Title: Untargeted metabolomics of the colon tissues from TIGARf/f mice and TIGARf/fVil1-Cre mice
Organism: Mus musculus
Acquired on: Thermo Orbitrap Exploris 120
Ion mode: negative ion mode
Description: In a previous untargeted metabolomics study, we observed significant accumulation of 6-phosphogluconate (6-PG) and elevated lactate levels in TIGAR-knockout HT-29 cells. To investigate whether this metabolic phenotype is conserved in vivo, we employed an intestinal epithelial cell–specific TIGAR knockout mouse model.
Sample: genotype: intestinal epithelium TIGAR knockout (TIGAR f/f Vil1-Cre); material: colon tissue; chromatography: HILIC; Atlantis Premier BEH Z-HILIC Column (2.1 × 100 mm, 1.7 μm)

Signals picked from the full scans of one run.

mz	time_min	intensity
146.9660	0.29	4.7e6
555.2856	0.34	3.8e6
489.2771	0.34	5.3e6
473.2822	0.34	2.4e8
374.2443	0.34	3.0e7
281.1581	0.34	2.0e7
543.2962	0.34	1.1e7
437.2905	0.34	7.9e6
865.5020	0.34	6.7e6
848.5344	0.34	6.3e6
558.2600	0.34	4.0e6
415.3060	0.34	3.8e6
205.1598	0.35	1.7e7
221.1547	0.35	8.9e6
413.2904	0.35	4.1e6
301.1661	0.35	4.0e6
233.1547	0.35	1.1e7
357.2792	0.35	1.0e7
359.2949	0.35	5.8e6
309.2799	0.36	1.8e7
333.2799	0.36	7.5e6
203.0865	0.36	4.9e6
355.2636	0.36	4.8e6
331.2643	0.36	1.4e8
329.2486	0.36	9.0e7
283.2642	0.36	7.6e7
307.2642	0.36	2.8e7
223.0284	0.36	1.5e7
339.1992	0.36	6.8e6
363.2511	0.36	5.7e6
211.1340	0.36	4.3e6
281.2486	0.38	7.1e8
303.2330	0.38	7.1e8
327.2330	0.38	3.0e8
305.2486	0.38	2.3e8
325.1844	0.38	1.8e7
239.0596	0.38	4.0e6
155.0269	0.38	5.7e6
269.2486	0.38	5.7e6
279.2330	0.39	5.0e8
265.1479	0.39	2.3e7
259.2431	0.39	9.8e6
267.2330	0.39	9.0e6
249.1497	0.39	4.6e6
255.2329	0.39	4.7e8
202.0788	0.39	2.5e7
301.2173	0.39	1.4e7
311.1687	0.39	1.4e7
203.0866	0.39	1.2e7
309.2071	0.39	4.5e6
253.2173	0.39	1.6e8
277.2173	0.39	4.0e7
297.1530	0.39	7.1e6
361.2354	0.39	4.8e6
201.0710	0.39	4.4e6
385.2354	0.39	4.4e6
307.1915	0.40	3.8e7
289.1809	0.40	1.3e7
241.2173	0.40	1.2e7
227.2017	0.41	4.9e7
299.2592	0.41	6.5e6
337.2360	0.41	5.0e6
321.2435	0.41	4.8e6
305.1758	0.41	4.6e6
319.2279	0.41	2.5e7
171.1390	0.41	1.6e7
225.1860	0.41	9.9e6
213.1860	0.41	4.6e6
297.2435	0.42	1.6e7
295.2279	0.42	2.2e7
223.1704	0.42	6.0e6
144.0455	0.42	4.0e6
199.1703	0.43	1.5e7
269.2122	0.43	1.3e7
453.3006	0.43	5.2e6
377.0695	0.43	1.0e7
293.2122	0.43	4.3e6
185.1547	0.43	6.3e6
121.0295	0.43	4.5e6
840.5757	0.44	3.8e6
279.1966	0.44	2.5e7
271.2279	0.44	1.7e7
455.3163	0.46	1.5e7
313.2385	0.46	5.0e6
375.2899	0.46	4.7e6
171.1391	0.46	1.4e7
241.0731	0.46	1.2e7
162.9824	0.47	4.3e6
241.1809	0.47	4.1e6
321.0439	0.47	1.4e7
236.1054	0.47	4.7e6
293.1759	0.48	1.0e7
457.3320	0.48	5.7e6
239.1653	0.48	4.1e6
157.1234	0.49	4.1e7
414.2129	0.49	6.3e6
265.1445	0.49	6.0e6
153.0194	0.49	4.3e6
333.2072	0.50	1.9e7
143.1077	0.50	5.5e6
285.2071	0.50	5.4e6
269.1395	0.50	4.6e6
215.1652	0.50	4.2e6
506.2887	0.50	3.8e6
582.3777	0.50	5.9e7
528.2730	0.50	1.6e7
509.2884	0.50	7.7e6
389.2692	0.50	7.7e6
213.1496	0.50	7.6e6
552.2731	0.50	6.3e6
555.2728	0.50	5.3e6
508.3407	0.50	5.0e6
602.3463	0.50	4.8e6
507.2728	0.50	4.3e6
565.3623	0.50	4.0e6
568.3621	0.50	3.8e6
580.3621	0.51	3.2e7
578.3463	0.51	2.0e7
483.2725	0.51	2.0e7
537.3309	0.51	1.9e7
471.3113	0.51	4.9e6
506.3250	0.51	4.0e6
554.3463	0.51	2.7e8
351.2171	0.51	2.5e7
462.2987	0.51	1.9e7
315.1966	0.51	1.3e7
886.6175	0.51	1.2e7
202.0788	0.51	9.0e6
209.1547	0.51	8.9e6
329.2334	0.51	8.3e6
253.1445	0.51	5.5e6
464.3144	0.51	5.4e6
540.3304	0.51	5.3e6
206.0856	0.51	4.4e6
203.0866	0.51	4.2e6
187.1340	0.51	4.1e6
391.2848	0.52	1.5e8
480.3093	0.52	4.9e7
452.2779	0.52	4.8e7
478.2936	0.52	4.6e7
436.2829	0.52	3.0e7
500.2780	0.52	2.3e7
221.0819	0.52	1.4e7
242.1762	0.52	1.4e7
331.2491	0.52	1.0e7
524.2784	0.52	9.3e6
476.2779	0.52	8.7e6
353.2327	0.52	8.7e6
450.2622	0.52	7.3e6
552.3306	0.52	7.1e6
285.1261	0.52	7.1e6
329.1905	0.52	7.0e6
369.2276	0.52	5.5e6
526.3149	0.52	5.4e6
327.2178	0.52	5.0e6
134.0472	0.52	4.0e6
524.2990	0.52	1.0e7
188.0387	0.53	1.3e7
172.9914	0.53	1.1e7
112.9856	0.56	6.9e6
188.9863	0.58	3.5e7
111.0200	0.77	3.5e7
111.0200	0.78	5.3e7
111.0200	0.79	5.1e7
111.0200	0.81	5.0e7
111.0200	0.87	2.3e7
407.2799	0.95	4.3e6
183.0663	1.03	1.9e7
134.0472	1.08	8.7e6
134.0472	1.10	1.7e7
134.0472	1.12	2.2e7
131.0714	1.12	4.0e6
134.0472	1.13	2.3e7
134.0472	1.18	1.5e7
147.0299	1.28	6.2e6
111.0200	1.29	3.9e6
126.9050	1.30	4.9e6
135.0313	1.31	1.4e7
111.0200	1.31	4.4e6
126.9051	1.32	6.9e6
200.0565	1.32	1.3e7
244.0656	1.32	8.6e6
110.0248	1.32	4.8e6
110.0248	1.35	4.9e6
243.0622	1.36	8.7e7
135.0313	1.36	6.2e7
194.0129	1.36	9.7e6
306.0580	1.36	9.2e6
279.0390	1.39	8.6e6
401.0823	1.39	4.3e6
487.1316	1.39	3.8e6
135.0313	1.40	7.8e7
110.0248	1.40	3.8e6
110.9758	1.43	3.8e6
293.0518	1.43	6.7e6
110.9759	1.44	4.1e6
117.0558	1.51	4.1e6
117.0559	1.52	4.0e6
211.9465	1.54	1.2e7
209.9490	1.56	1.0e8
210.9498	1.56	1.4e7
244.8971	1.56	4.2e6
243.8993	1.56	1.2e7
198.9043	1.56	4.6e6
245.8947	1.56	4.5e6
72.9931	1.61	4.0e6
72.9931	1.64	6.5e6
673.4101	1.67	3.1e7
72.9931	1.68	4.4e6
151.0262	1.70	2.0e7
151.0262	1.73	5.0e7
136.0074	1.74	9.8e6
163.0183	1.76	4.6e7
136.0074	1.77	3.9e7
163.0183	1.78	5.1e7
136.0074	1.78	4.2e7
136.0074	1.81	3.7e7
151.0262	1.82	3.6e7
151.0262	1.84	3.9e7
87.0088	1.87	5.0e6
136.0073	1.88	4.2e6
89.0244	1.88	3.9e6
87.0087	1.90	8.4e6
87.0087	1.92	7.9e6
87.0087	1.94	8.2e6
267.0734	1.96	1.0e8
535.1541	1.96	4.1e6
103.0401	2.11	3.9e6
164.0717	2.13	1.8e7
130.0874	2.18	2.2e7
89.0244	2.24	5.2e6
243.0623	2.24	4.3e6
335.1156	2.25	2.5e7
334.1192	2.25	6.2e6
294.1559	2.26	8.2e6
89.0244	2.26	7.4e6
163.0612	2.26	5.8e6
130.0873	2.26	1.5e8
283.1639	2.26	1.3e7
364.2811	2.27	1.3e7
130.0874	2.28	1.3e8
212.0904	2.28	5.7e6
89.0244	2.29	7.2e6
89.0244	2.32	6.4e6
132.0125	2.33	1.4e7
132.0125	2.33	1.3e7
166.0179	2.36	1.9e7
130.0874	2.43	2.5e7
254.9816	2.45	1.1e7
130.0874	2.46	2.9e7
178.0179	2.46	8.9e6
203.0826	2.47	8.2e6
129.0194	2.48	9.0e6
130.0874	2.50	1.0e7
129.0194	2.51	1.6e7
129.0194	2.55	2.2e7
191.0197	2.55	8.1e6
152.0023	2.61	1.9e8
106.9809	2.61	6.4e6
89.0244	2.62	4.0e6
282.0844	2.64	6.4e6
89.0244	2.66	6.8e6
128.0354	2.66	4.3e6
89.0244	2.67	2.1e7
148.0438	2.67	5.2e6
89.0244	2.68	4.8e7
249.0787	2.69	4.3e6
89.0244	2.70	2.0e8
89.0244	2.71	3.9e8
187.0419	2.71	1.8e8
218.1034	2.71	1.1e7
201.0380	2.71	8.6e6
89.0244	2.72	4.6e8
187.0419	2.73	2.1e8
88.0404	2.73	4.3e6
186.0456	2.74	5.5e7
201.0381	2.74	1.1e7
221.0123	2.74	6.4e6
89.0244	2.74	5.9e8
202.0788	2.75	5.1e6
87.0088	2.75	4.4e6
89.0244	2.75	6.2e8
71.0139	2.76	4.0e6
89.0244	2.76	6.1e8
88.0404	2.76	6.1e6
218.1034	2.77	2.9e7
89.0244	2.79	5.2e8
89.0244	2.80	2.2e8
89.0244	2.81	2.0e8
89.0244	2.84	1.1e8
124.9914	2.84	3.8e6
89.0244	2.85	1.0e8
103.0401	2.86	5.4e6
73.0295	2.86	4.0e6
73.0295	2.87	4.5e6
309.1126	2.89	5.5e6
116.0717	2.95	1.1e7
201.0255	2.95	3.9e6
89.0244	2.97	4.0e7
116.0718	2.97	1.9e7
116.0717	3.00	3.3e7
116.0717	3.02	3.4e7
89.0244	3.02	3.1e7
139.9846	3.03	5.7e6
129.0194	3.06	1.0e7
206.0459	3.06	5.7e6
189.0404	3.07	4.2e7
89.0244	3.07	2.4e7
129.0194	3.08	9.1e6
89.0244	3.08	2.3e7
87.0451	3.08	4.4e6
129.0194	3.09	5.8e6
89.0244	3.10	2.0e7
114.0561	3.10	1.3e7
89.0244	3.12	2.0e7
114.0561	3.13	2.2e7
116.0717	3.13	4.3e6
114.0561	3.14	2.0e7
89.0244	3.15	2.0e7
89.0244	3.16	2.1e7
114.0561	3.18	2.6e7
89.0244	3.18	2.2e7
89.0244	3.20	2.1e7
189.0404	3.23	1.3e7
201.0255	3.23	4.0e6
89.0244	3.25	2.1e7
114.0561	3.25	5.6e6
89.0244	3.26	2.1e7
180.0666	3.26	1.4e7
136.8917	3.32	4.5e6
92.9280	3.33	5.1e6
80.9652	3.35	5.3e6
89.0244	3.36	2.4e7
371.1361	3.36	1.9e7
370.1397	3.36	5.0e6
80.9652	3.36	6.2e6
89.0244	3.37	4.2e7
181.0718	3.38	8.8e7
165.8373	3.38	8.1e6
217.0484	3.38	2.6e8
80.9652	3.38	7.9e6
129.0194	3.39	5.0e6
285.0455	3.39	1.0e7
207.0681	3.39	7.8e6
160.8420	3.39	4.7e6
162.8391	3.39	4.5e6
128.8922	3.39	4.5e6
89.0244	3.40	4.1e7
163.0806	3.40	2.5e7
114.0561	3.40	5.7e6
352.1414	3.40	5.3e6
279.0893	3.40	4.3e6
188.0735	3.40	7.2e6
202.0788	3.40	6.9e6
254.0340	3.41	6.7e6
92.9280	3.41	6.5e6
162.0772	3.41	6.1e8
94.9251	3.41	4.4e6
100.0768	3.41	2.5e7
215.0328	3.41	2.4e7
144.0666	3.41	1.8e7
275.0540	3.41	1.6e7
266.0509	3.41	1.2e7
188.0736	3.41	8.3e6
80.9652	3.41	6.6e6
98.0611	3.41	6.0e6
167.8344	3.41	5.3e6
128.8922	3.41	5.3e6
302.0552	3.41	5.3e6
197.8079	3.41	4.2e6
119.0350	3.41	4.0e6
184.0465	3.41	3.8e6
128.0354	3.42	7.2e7
163.8403	3.42	1.7e7
165.8373	3.42	1.5e7
89.0244	3.43	4.4e7
92.9280	3.43	7.6e6
277.0510	3.43	5.9e6
149.0455	3.43	4.3e6
217.0830	3.43	1.7e7
128.8922	3.43	6.5e6
130.8892	3.43	6.4e6
94.9251	3.43	5.5e6
116.0354	3.43	4.7e6
128.0354	3.44	7.5e7
167.8344	3.44	3.9e6
149.0459	3.44	3.9e6
146.0459	3.44	1.1e7
163.0805	3.45	1.2e7
361.0901	3.45	4.7e6
89.0244	3.45	4.3e7
146.0459	3.46	5.2e6
128.8922	3.47	8.8e6
89.0244	3.48	3.6e7
163.8403	3.48	7.7e6
80.9652	3.50	6.0e6
130.8893	3.51	1.1e7
128.8922	3.52	1.0e7
132.8864	3.52	4.4e6
155.9111	3.53	8.7e6
